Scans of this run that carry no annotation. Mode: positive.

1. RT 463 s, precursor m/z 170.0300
productMz = 88.9839, y = 8; productMz = 91.0529, y = 8; productMz = 91.0599, y = 12; productMz = 115.0565, y = 18; productMz = 115.0627, y = 19; productMz = 127.0518, y = 9; productMz = 127.0624, y = 10; productMz = 128.0623, y = 100; productMz = 129.0610, y = 5; productMz = 129.0682, y = 8; productMz = 141.0666, y = 12; productMz = 141.0735, y = 40; productMz = 142.0744, y = 10; productMz = 143.0731, y = 5; productMz = 143.0801, y = 10; productMz = 143.0903, y = 7; productMz = 153.0783, y = 6; productMz = 154.0700, y = 18; productMz = 154.0788, y = 21; productMz = 155.0864, y = 8; productMz = 168.0909, y = 5

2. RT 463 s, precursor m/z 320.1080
productMz = 107.0874, y = 5; productMz = 126.0337, y = 60; productMz = 135.0809, y = 11; productMz = 156.0444, y = 100; productMz = 163.0765, y = 8; productMz = 170.0601, y = 40; productMz = 216.0721, y = 10; productMz = 251.0603, y = 4; productMz = 260.0990, y = 6

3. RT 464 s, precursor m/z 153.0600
productMz = 65.0380, y = 27; productMz = 77.0343, y = 16; productMz = 77.0400, y = 9; productMz = 79.0545, y = 21; productMz = 91.0522, y = 100; productMz = 91.0585, y = 32; productMz = 92.0599, y = 12; productMz = 100.9569, y = 8; productMz = 102.0442, y = 8; productMz = 102.0474, y = 17; productMz = 105.0695, y = 35; productMz = 105.0799, y = 9; productMz = 106.0763, y = 8; productMz = 107.0830, y = 27; productMz = 127.0453, y = 8; productMz = 127.0538, y = 47; productMz = 128.0639, y = 21; productMz = 151.0522, y = 45

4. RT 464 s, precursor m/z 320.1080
productMz = 126.0331, y = 49; productMz = 135.0809, y = 13; productMz = 156.0437, y = 100; productMz = 163.0782, y = 7; productMz = 170.0591, y = 37; productMz = 216.0718, y = 11; productMz = 235.0656, y = 4; productMz = 251.0586, y = 4; productMz = 260.0974, y = 7

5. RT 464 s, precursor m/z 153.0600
productMz = 70.9928, y = 8; productMz = 71.9422, y = 6; productMz = 77.0379, y = 6; productMz = 77.0421, y = 6; productMz = 79.0520, y = 7; productMz = 79.0572, y = 13; productMz = 83.0586, y = 5; productMz = 91.0546, y = 100; productMz = 92.0643, y = 8; productMz = 105.0720, y = 15; productMz = 107.0848, y = 15; productMz = 107.0944, y = 7; productMz = 125.1052, y = 6; productMz = 127.0543, y = 8; productMz = 127.0665, y = 6; productMz = 151.0531, y = 12; productMz = 151.0586, y = 10; productMz = 153.0564, y = 11

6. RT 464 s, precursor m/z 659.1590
productMz = 140.0751, y = 16; productMz = 149.0190, y = 19; productMz = 207.0668, y = 23; productMz = 222.1503, y = 10; productMz = 247.0517, y = 15; productMz = 265.1057, y = 96; productMz = 266.1186, y = 34; productMz = 295.1527, y = 16; productMz = 305.0926, y = 16; productMz = 356.2345, y = 19; productMz = 360.2440, y = 15; productMz = 378.1950, y = 16; productMz = 392.0810, y = 15; productMz = 395.0726, y = 23; productMz = 395.0865, y = 32; productMz = 399.2469, y = 13; productMz = 413.1345, y = 16; productMz = 435.1028, y = 64; productMz = 435.1167, y = 60; productMz = 453.1133, y = 86; productMz = 453.1323, y = 31; productMz = 454.1128, y = 15; productMz = 479.1899, y = 10; productMz = 511.1546, y = 100; productMz = 511.1715, y = 44; productMz = 531.3874, y = 12; productMz = 617.3655, y = 13; productMz = 642.2681, y = 12

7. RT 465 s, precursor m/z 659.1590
productMz = 89.0663, y = 10; productMz = 121.0243, y = 12; productMz = 127.1162, y = 12; productMz = 149.0211, y = 17; productMz = 161.0976, y = 11; productMz = 207.0672, y = 26; productMz = 207.0755, y = 34; productMz = 247.0622, y = 18; productMz = 265.1068, y = 100; productMz = 306.1002, y = 15; productMz = 313.1824, y = 17; productMz = 317.1899, y = 16; productMz = 345.7088, y = 29; productMz = 396.0842, y = 10; productMz = 401.0939, y = 14; productMz = 421.0943, y = 22; productMz = 435.0989, y = 21; productMz = 435.1148, y = 20; productMz = 436.1232, y = 20; productMz = 451.2772, y = 18; productMz = 453.1028, y = 24; productMz = 453.1258, y = 16; productMz = 454.1217, y = 13; productMz = 471.2869, y = 19; productMz = 511.1700, y = 42; productMz = 515.2143, y = 22; productMz = 538.3147, y = 12; productMz = 642.2975, y = 11

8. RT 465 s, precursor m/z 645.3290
productMz = 101.0522, y = 59; productMz = 102.0667, y = 50; productMz = 131.0683, y = 69; productMz = 147.0996, y = 62; productMz = 153.0916, y = 41; productMz = 196.1335, y = 43; productMz = 207.0574, y = 59; productMz = 250.0679, y = 41; productMz = 254.1351, y = 47; productMz = 263.1325, y = 62; productMz = 322.1623, y = 100; productMz = 323.2125, y = 69; productMz = 349.1985, y = 41; productMz = 355.1671, y = 41; productMz = 368.1963, y = 43; productMz = 430.7202, y = 48; productMz = 521.2053, y = 59; productMz = 545.9401, y = 53; productMz = 554.6518, y = 64; productMz = 577.8099, y = 47; productMz = 585.3452, y = 67; productMz = 587.2033, y = 43; productMz = 588.3036, y = 50; productMz = 602.3016, y = 43; productMz = 610.3226, y = 84; productMz = 623.3145, y = 67; productMz = 625.3109, y = 45; productMz = 637.2663, y = 48

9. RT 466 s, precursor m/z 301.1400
productMz = 88.0714, y = 20; productMz = 95.0887, y = 17; productMz = 98.1086, y = 10; productMz = 102.0980, y = 24; productMz = 106.0872, y = 54; productMz = 109.1017, y = 11; productMz = 109.1073, y = 12; productMz = 117.0766, y = 24; productMz = 118.0414, y = 11; productMz = 131.0860, y = 78; productMz = 131.0990, y = 13; productMz = 133.0645, y = 44; productMz = 135.0824, y = 39; productMz = 143.0883, y = 45; productMz = 149.1318, y = 12; productMz = 155.0837, y = 9; productMz = 159.1250, y = 14; productMz = 162.0710, y = 14; productMz = 163.0723, y = 12; productMz = 174.1236, y = 12; productMz = 199.1090, y = 10; productMz = 201.9391, y = 9; productMz = 202.0889, y = 22; productMz = 212.2401, y = 12; productMz = 255.1294, y = 11; productMz = 255.1743, y = 23; productMz = 266.0959, y = 14; productMz = 284.2973, y = 100

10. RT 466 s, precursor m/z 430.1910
productMz = 89.0684, y = 38; productMz = 112.1146, y = 39; productMz = 114.1209, y = 32; productMz = 126.0992, y = 52; productMz = 156.0697, y = 38; productMz = 187.0280, y = 39; productMz = 207.0469, y = 43; productMz = 207.0622, y = 32; productMz = 259.1148, y = 40; productMz = 266.1842, y = 57; productMz = 272.1105, y = 40; productMz = 273.0798, y = 62; productMz = 283.0967, y = 63; productMz = 313.1782, y = 49; productMz = 327.0849, y = 50; productMz = 327.1075, y = 65; productMz = 330.2516, y = 32; productMz = 331.2168, y = 49; productMz = 347.0624, y = 40; productMz = 349.1346, y = 35; productMz = 354.1747, y = 32; productMz = 385.1530, y = 66; productMz = 387.2162, y = 33; productMz = 387.3037, y = 44; productMz = 389.1631, y = 35; productMz = 412.2638, y = 74; productMz = 413.2303, y = 34; productMz = 430.1850, y = 100

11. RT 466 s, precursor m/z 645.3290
productMz = 89.0614, y = 55; productMz = 121.0680, y = 62; productMz = 157.1331, y = 55; productMz = 198.1800, y = 60; productMz = 206.0850, y = 91; productMz = 239.1297, y = 81; productMz = 240.1220, y = 57; productMz = 318.7593, y = 74; productMz = 355.1963, y = 51; productMz = 366.1275, y = 68; productMz = 393.2026, y = 75; productMz = 486.2389, y = 53; productMz = 493.1879, y = 74; productMz = 513.8064, y = 100; productMz = 524.1533, y = 55; productMz = 527.3508, y = 53; productMz = 531.2576, y = 57; productMz = 534.2839, y = 70; productMz = 555.2817, y = 49; productMz = 586.2930, y = 51; productMz = 605.8555, y = 55; productMz = 608.5107, y = 55; productMz = 616.3253, y = 77; productMz = 626.9907, y = 53; productMz = 636.3406, y = 96; productMz = 636.3591, y = 59; productMz = 636.8289, y = 79; productMz = 641.4062, y = 94

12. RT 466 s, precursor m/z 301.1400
productMz = 71.0892, y = 20; productMz = 81.0781, y = 21; productMz = 88.0722, y = 26; productMz = 88.0770, y = 21; productMz = 93.0720, y = 16; productMz = 102.0910, y = 16; productMz = 106.0811, y = 35; productMz = 106.0886, y = 73; productMz = 107.0833, y = 16; productMz = 107.0894, y = 13; productMz = 109.1028, y = 44; productMz = 121.1006, y = 15; productMz = 131.0863, y = 99; productMz = 135.0832, y = 46; productMz = 138.0468, y = 21; productMz = 143.0887, y = 17; productMz = 147.1004, y = 11; productMz = 155.0965, y = 16; productMz = 163.0765, y = 15; productMz = 165.0750, y = 12; productMz = 185.1409, y = 11; productMz = 220.1327, y = 11; productMz = 223.1417, y = 11; productMz = 228.1165, y = 14; productMz = 230.1918, y = 12; productMz = 242.1593, y = 27; productMz = 284.2889, y = 76; productMz = 284.3014, y = 100

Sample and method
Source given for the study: cover crops
Study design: Root exudates of about 19 cover crop species were profiled by untapped LC-MS/MS in data-dependent acquisition mode. Each species has about three replicates, alongside pooled QC and blank samples. The design supports comparing exudate profiles between species.
Preparation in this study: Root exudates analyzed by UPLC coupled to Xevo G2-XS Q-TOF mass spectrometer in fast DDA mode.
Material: root exudate
Project: CoverCrop RootExudates LCMS/MS DDA
Accession: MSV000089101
